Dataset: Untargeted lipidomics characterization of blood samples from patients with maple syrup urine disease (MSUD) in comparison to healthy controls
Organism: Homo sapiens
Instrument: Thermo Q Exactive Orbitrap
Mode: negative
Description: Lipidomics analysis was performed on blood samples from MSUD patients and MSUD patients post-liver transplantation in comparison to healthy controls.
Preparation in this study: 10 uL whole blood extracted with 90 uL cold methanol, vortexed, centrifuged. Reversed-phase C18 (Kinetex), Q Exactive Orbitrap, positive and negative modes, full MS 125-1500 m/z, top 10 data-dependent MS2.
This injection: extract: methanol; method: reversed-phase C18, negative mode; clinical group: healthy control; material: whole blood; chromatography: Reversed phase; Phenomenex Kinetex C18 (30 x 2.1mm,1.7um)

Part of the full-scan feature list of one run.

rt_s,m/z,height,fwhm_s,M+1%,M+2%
224,752.713,5.7e4,3,-,-
224,986.777,4.9e4,3,-,-
224,962.812,4.1e4,3,-,-
224,397.160,3.8e4,8,-,-
224,613.561,3.7e4,8,-,-
224,843.854,2.9e4,3,-,-
224,423.421,2.6e4,8,-,-
224,325.204,2.4e4,3,-,-
224,200.173,2.3e4,2,-,-
225,834.757,5.7e4,3,-,-
225,860.771,5.3e4,3,-,-
225,445.369,2.8e4,5,-,-
225,761.558,1.0e5,8,60,33
225,766.730,7.8e4,3,-,-
225,461.333,3.6e4,10,-,-
225,859.657,2.7e4,2,-,-
226,810.756,3.1e4,2,-,-
226,437.291,2.0e4,3,-,-
226,885.676,8.3e4,3,66,-
226,369.128,6.5e4,10,-,-
226,906.661,2.8e4,6,-,-
226,586.532,2.2e4,4,-,-
227,911.691,2.1e5,3,74,-
227,862.787,1.1e5,3,62,-
227,425.364,9.3e4,73,-,-
227,935.738,7.1e4,3,56,-
227,381.374,6.4e4,70,-,-
227,410.162,5.6e4,13,-,-
227,835.658,5.4e4,2,-,-
227,424.178,3.9e4,7,-,-
227,255.245,3.8e4,14,-,-
227,325.168,2.9e4,4,-,-
227,325.203,2.7e4,5,-,-
227,786.673,1.6e5,15,52,-
227,650.139,4.2e4,10,-,-
227,1151.885,3.7e4,4,78,-
227,368.362,3.5e4,11,-,-
227,382.131,2.6e4,3,-,-
227,379.156,2.5e4,5,-,-
228,937.706,1.8e5,3,81,-
228,911.736,1.4e5,3,59,-
228,961.752,1.1e5,3,60,-
228,339.327,6.8e4,73,-,-
228,383.144,6.7e4,10,-,-
228,821.569,5.6e4,31,-,-
228,467.411,3.4e4,10,-,-
228,136.075,2.8e4,9,-,-
228,325.311,2.7e4,4,-,-
228,498.171,2.5e4,7,-,-
228,812.539,2.3e4,8,-,-
228,964.724,1.1e5,3,56,-
228,773.634,9.7e4,18,51,25
228,396.146,7.0e4,11,-,-
228,1177.904,4.2e4,3,82,-
228,847.581,3.5e4,9,-,-
228,218.876,3.0e4,5,-,-
229,837.677,7.0e4,2,-,-
229,963.718,6.2e4,3,-,-
229,987.767,5.6e4,2,-,-
229,1153.900,4.4e4,7,-,-
229,795.552,2.9e4,3,-,-
229,887.733,1.4e5,3,-,-
229,966.739,1.2e5,4,61,-
229,457.318,4.6e4,54,-,-
230,1165.904,7.0e4,3,83,-
230,403.325,3.0e4,8,-,-
231,942.849,1.3e5,3,61,-
231,1179.919,7.8e4,5,92,-
231,1205.936,7.0e4,2,-,-
231,411.348,6.4e4,52,-,-
231,989.782,5.8e4,3,-,-
231,205.159,5.2e4,47,-,-
231,182.929,4.2e4,6,-,-
231,968.865,1.0e5,3,70,-
231,968.754,9.2e4,3,67,-
231,1191.919,5.8e4,4,102,-
231,905.659,3.8e4,10,-,-
231,665.356,3.6e4,53,-,-
231,297.047,3.4e4,15,-,-
231,325.201,2.9e4,54,-,-
231,865.707,2.0e5,3,59,52
231,132.867,6.0e4,15,-,-
231,956.866,5.1e4,2,-,-
231,765.528,4.1e4,24,-,-
231,470.261,4.1e4,18,-,-
231,375.166,3.4e4,11,-,-
232,889.750,1.5e5,3,86,-
232,231.087,1.4e5,13,-,-
232,288.031,1.1e5,57,-,-
232,369.301,8.1e4,62,-,-
232,1167.920,8.0e4,3,78,-
232,991.797,4.6e4,3,-,-
232,582.980,4.3e4,4,-,-
232,287.150,4.3e4,28,-,-
232,371.244,4.0e4,18,-,-
232,649.010,4.0e4,4,-,-
232,403.197,3.4e4,35,-,-
232,392.309,3.3e4,14,-,-
232,303.109,3.1e4,18,-,-
232,419.151,3.0e4,16,-,-
232,387.203,2.9e4,4,-,-
232,315.254,2.4e4,3,-,-
233,337.236,1.5e5,27,-,-
233,944.864,1.4e5,4,60,-
233,257.103,1.3e5,16,-,-
233,163.839,1.3e5,11,-,-
233,263.950,1.2e5,12,-,-
233,1181.934,8.0e4,4,92,-
233,259.119,7.8e4,14,-,-
233,185.081,7.2e4,28,-,-
233,213.076,7.0e4,24,-,-
233,243.124,6.6e4,18,-,-
233,199.097,5.8e4,16,-,-
233,257.139,5.8e4,17,-,-
233,229.108,5.5e4,26,-,-
233,1207.948,5.5e4,4,-,-
233,927.766,5.3e4,3,-,-
233,1194.941,5.2e4,4,-,-
233,317.124,4.8e4,16,-,-
233,285.207,4.5e4,19,-,-
233,265.947,4.2e4,12,-,-
233,285.135,3.9e4,31,-,-
233,247.119,3.8e4,5,-,-
233,213.113,3.7e4,30,-,-
233,171.026,3.7e4,8,-,-
233,172.105,3.5e4,21,-,-
233,149.060,3.4e4,63,-,-
233,397.245,3.3e4,10,-,-
233,202.987,3.1e4,6,-,-
233,271.192,2.8e4,6,-,-
233,275.150,2.6e4,5,-,-
233,970.880,1.7e5,4,76,-
233,467.287,1.0e5,37,33,-
233,365.164,9.8e4,35,-,-
233,343.212,6.5e4,13,-,-
233,243.160,6.1e4,15,-,-
233,153.091,5.0e4,18,-,-
233,315.145,5.0e4,23,-,-
233,299.259,4.3e4,28,-,-
233,241.144,3.9e4,22,-,-
233,261.067,3.8e4,7,-,-
233,289.129,3.7e4,20,-,-
233,268.156,3.5e4,18,-,-
233,197.081,3.4e4,3,-,-
233,236.977,3.2e4,32,-,-
233,359.172,3.1e4,11,-,-
233,285.171,2.8e4,5,-,-
233,271.155,2.6e4,4,-,-
234,1136.899,1.2e5,3,63,-
234,929.778,9.0e4,4,59,-
234,221.081,7.8e4,24,-,-
234,273.135,6.5e4,17,-,-
234,993.812,4.8e4,2,-,-
234,431.229,4.3e4,14,-,-
234,958.880,4.2e4,2,-,-
234,187.133,4.1e4,16,-,-
234,259.082,3.8e4,20,-,-
234,155.070,3.5e4,32,-,-
234,201.076,2.0e5,11,-,-
234,173.045,1.8e5,11,-,-
234,213.149,1.8e5,71,-,-
234,187.097,1.6e5,10,-,-
234,143.070,1.6e5,15,-,-
234,891.766,1.6e5,3,-,-
234,187.060,1.4e5,11,-,-
234,212.129,1.4e5,12,-,-
234,245.103,1.4e5,12,-,-
234,159.065,1.4e5,10,-,-
234,165.836,1.3e5,11,-,-
234,242.176,1.3e5,11,-,-
234,867.723,1.3e5,3,68,47
234,173.081,1.2e5,9,-,-
234,201.113,9.7e4,11,-,-
234,241.108,9.0e4,16,-,-
234,145.049,8.7e4,10,-,-
234,903.767,8.2e4,3,-,-
234,255.197,7.9e4,66,-,-
234,166.834,7.7e4,8,-,-
234,315.181,7.7e4,14,-,-
234,227.129,7.3e4,22,-,-
234,166.086,7.3e4,21,-,-
234,271.119,7.3e4,14,-,-
234,157.050,7.1e4,12,-,-
234,287.114,7.1e4,13,-,-
234,183.065,7.0e4,15,-,-
234,176.980,6.6e4,43,-,-
234,150.001,6.5e4,70,-,-
234,143.034,6.3e4,11,-,-
234,257.176,6.3e4,38,-,-
234,183.102,6.3e4,34,-,-
234,970.771,6.2e4,5,61,-
234,203.092,5.6e4,12,-,-
234,169.086,5.5e4,28,-,-
234,215.128,5.5e4,11,-,-
234,245.139,5.5e4,13,-,-
234,217.108,5.5e4,12,-,-
234,173.117,5.0e4,21,-,-
234,226.145,5.0e4,14,-,-
234,345.156,4.9e4,27,-,-
234,145.086,4.8e4,15,-,-
234,211.097,4.6e4,14,-,-
234,167.833,4.5e4,10,-,-
234,301.166,4.5e4,21,-,-
234,299.099,4.5e4,11,-,-
234,233.103,4.4e4,10,-,-
234,171.065,4.1e4,14,-,-
234,189.076,4.0e4,7,-,-
234,255.087,3.9e4,14,-,-
234,500.978,3.7e4,4,-,-
234,281.187,3.7e4,19,-,-
234,283.029,3.6e4,9,-,-
234,219.087,3.5e4,18,-,-
234,259.155,3.5e4,12,-,-
234,317.161,3.2e4,23,-,-
234,381.232,2.9e4,5,-,-
234,197.118,2.8e4,6,-,-
234,187.009,2.7e4,4,-,-
234,131.034,2.7e4,5,-,-
235,674.184,2.0e5,34,42,-
235,162.841,1.9e5,10,-,-
235,164.839,1.7e5,11,-,-
235,946.880,1.0e5,4,77,-
235,1183.950,9.4e4,4,80,-
235,273.098,9.1e4,18,-,-
235,227.092,7.5e4,22,-,-
235,443.242,7.1e4,15,-,-
235,229.144,6.2e4,13,-,-
235,407.266,6.2e4,14,-,-
235,236.992,5.7e4,17,-,-
235,327.254,5.3e4,14,-,-
235,329.160,4.9e4,17,-,-
235,301.129,4.8e4,26,-,-
235,331.140,4.5e4,26,-,-
235,215.165,4.5e4,7,-,-
235,255.124,4.4e4,14,-,-
235,401.302,4.3e4,14,-,-
235,281.125,4.1e4,46,-,-
235,199.061,4.1e4,14,-,-
235,225.113,4.0e4,60,-,-
235,231.123,3.7e4,5,-,-
235,141.052,3.7e4,7,-,-
235,338.240,3.7e4,3,-,-
235,261.098,3.5e4,25,-,-
235,137.026,3.5e4,15,-,-
235,229.072,3.5e4,10,-,-
235,202.029,3.2e4,4,-,-
235,169.050,3.1e4,6,-,-
235,245.067,2.6e4,8,-,-
236,972.896,1.8e5,3,60,-
236,1169.935,8.6e4,4,72,-
236,1197.967,7.6e4,5,70,-
236,1195.951,7.0e4,6,75,-
236,341.270,5.9e4,33,-,-
236,794.547,5.1e4,20,-,-
236,243.087,5.0e4,14,-,-
236,1164.930,4.9e4,2,-,-
236,275.055,4.5e4,13,-,-
236,948.847,4.4e4,4,74,-
236,270.252,4.0e4,60,-,-
236,313.239,3.8e4,21,-,-
236,743.544,3.6e4,9,-,-
236,877.686,3.4e4,15,-,-
236,695.547,3.4e4,53,-,-
236,445.240,3.3e4,19,-,-
236,303.145,3.2e4,11,-,-
236,299.187,3.1e4,8,-,-
236,443.302,3.1e4,11,-,-
236,297.135,3.0e4,58,-,-
236,331.176,2.8e4,44,-,-
236,267.172,1.1e5,15,-,-
236,257.240,1.1e5,68,-,-
236,285.271,9.6e4,62,-,-
236,239.096,9.2e4,67,-,-
236,907.754,8.4e4,2,69,-
236,211.929,7.6e4,11,-,-
236,1209.966,7.3e4,4,-,-
236,377.086,4.3e4,21,-,-
236,129.018,4.1e4,32,-,-
236,585.365,3.4e4,24,-,-
236,185.100,3.2e4,54,-,-
236,960.896,3.1e4,2,-,-
236,299.159,3.0e4,49,-,-
236,347.135,2.8e4,10,-,-
236,217.071,2.8e4,10,-,-
236,389.182,2.7e4,5,-,-
236,239.129,2.7e4,50,-,-
236,341.223,2.6e4,5,-,-
236,309.174,1.4e5,62,-,-
236,417.211,7.0e4,61,-,-
236,277.184,6.7e4,62,-,-
236,290.969,6.2e4,14,-,-
236,194.049,4.9e4,60,-,-
236,255.247,4.7e4,14,-,-
236,972.789,4.7e4,2,-,-
236,351.221,4.7e4,20,-,-
236,291.200,4.1e4,60,-,-
236,203.999,4.0e4,15,-,-
236,447.135,3.9e4,59,-,-
236,143.867,3.8e4,8,-,-
236,821.633,3.7e4,3,-,-
236,355.286,3.4e4,59,-,-
236,885.551,3.1e4,36,-,-
237,353.201,9.4e4,55,-,-
237,792.530,7.6e4,25,50,-
237,397.227,4.8e4,49,-,-
237,461.350,4.7e4,35,-,-
237,212.927,4.6e4,14,-,-
237,313.192,4.3e4,20,-,-
237,1171.947,3.8e4,4,-,-
237,201.927,2.2e4,44,-,-
237,207.012,1.3e5,62,-,-
237,897.748,1.1e5,5,-,-
237,183.012,1.1e5,64,-,-
237,191.857,9.2e4,13,-,-
237,946.817,9.1e4,2,-,-
237,737.539,4.6e4,25,-,-
237,193.853,4.6e4,11,-,-
237,431.195,4.4e4,17,-,-
237,337.206,4.3e4,61,-,-
237,847.582,3.9e4,16,-,-
237,1199.976,3.4e4,4,-,-
237,168.831,3.4e4,6,-,-
237,1185.962,3.1e4,4,-,-
237,764.558,3.1e4,25,-,-
237,159.978,3.0e4,31,-,-
237,379.253,3.0e4,16,-,-
237,136.057,2.8e4,59,-,-
237,459.226,2.8e4,19,-,-
238,293.180,2.0e5,62,-,-
238,948.787,2.0e5,3,70,29
238,189.861,1.4e5,13,-,-
238,216.880,9.1e4,25,-,-
238,139.006,8.7e4,26,-,-
238,210.931,8.5e4,36,-,-
238,182.929,8.5e4,7,-,-
238,820.561,7.6e4,30,-,-
238,221.121,6.8e4,56,-,-
238,819.551,6.5e4,13,-,-
238,1211.981,5.7e4,3,-,-
238,156.980,5.4e4,45,-,-
238,255.219,5.3e4,63,-,-
238,439.379,5.2e4,55,-,-
238,212.979,4.2e4,67,-,-
238,147.789,4.0e4,60,-,-
238,366.270,4.0e4,42,-,-
238,162.061,3.5e4,60,-,-
238,267.144,3.5e4,55,-,-
238,441.253,3.4e4,37,-,-
238,255.124,3.3e4,39,-,-
238,549.422,3.0e4,4,-,-
238,450.297,2.9e4,29,-,-
238,834.530,2.8e4,20,-,-
238,866.592,2.3e4,2,-,-
238,337.185,7.6e4,59,-,-
238,383.317,5.7e4,66,-,-
238,211.133,5.6e4,75,-,-
238,218.876,4.8e4,10,-,-
238,353.343,4.2e4,57,-,-
238,974.803,3.6e4,2,-,-
238,467.411,3.6e4,47,-,-
238,874.666,3.3e4,26,-,-
238,161.913,3.1e4,23,-,-
238,412.120,2.9e4,45,-,-
238,820.603,2.9e4,18,-,-
238,571.350,2.8e4,3,-,-
238,667.516,2.8e4,45,-,-
238,780.588,2.5e4,4,-,-
239,679.550,2.9e4,44,-,-
239,741.527,2.4e4,6,-,-
239,368.362,3.5e4,41,-,-
239,483.152,2.4e4,5,-,-
239,595.376,2.1e4,3,-,-
240,255.222,4.3e4,38,-,-
240,403.325,3.6e4,21,-,-
240,361.278,3.2e4,30,-,-
240,325.311,2.4e4,6,-,-
240,185.111,2.2e4,17,-,-
240,239.159,2.1e4,17,-,-
240,313.130,2.1e4,2,-,-
241,314.168,4.8e4,64,-,-
241,210.949,3.8e4,45,-,-
241,717.614,3.4e4,28,-,-
241,426.368,2.6e4,42,-,-
241,197.081,2.2e4,7,-,-
241,339.183,2.1e4,19,-,-
241,134.893,1.9e5,26,-,-
241,425.185,6.4e4,82,-,-
241,594.375,5.9e4,33,-,-
241,536.406,4.4e4,25,-,-
241,623.574,3.5e4,21,-,-
241,359.172,2.8e4,19,-,-
241,297.171,1.9e4,13,-,-
242,674.220,2.9e4,46,-,-
242,520.352,4.4e4,42,-,-
243,411.166,2.2e4,8,-,-
243,275.055,2.1e4,11,-,-
243,614.359,1.8e4,2,-,-
244,417.341,4.4e4,40,-,-
244,325.165,3.8e4,60,-,-
244,367.215,2.8e4,32,-,-
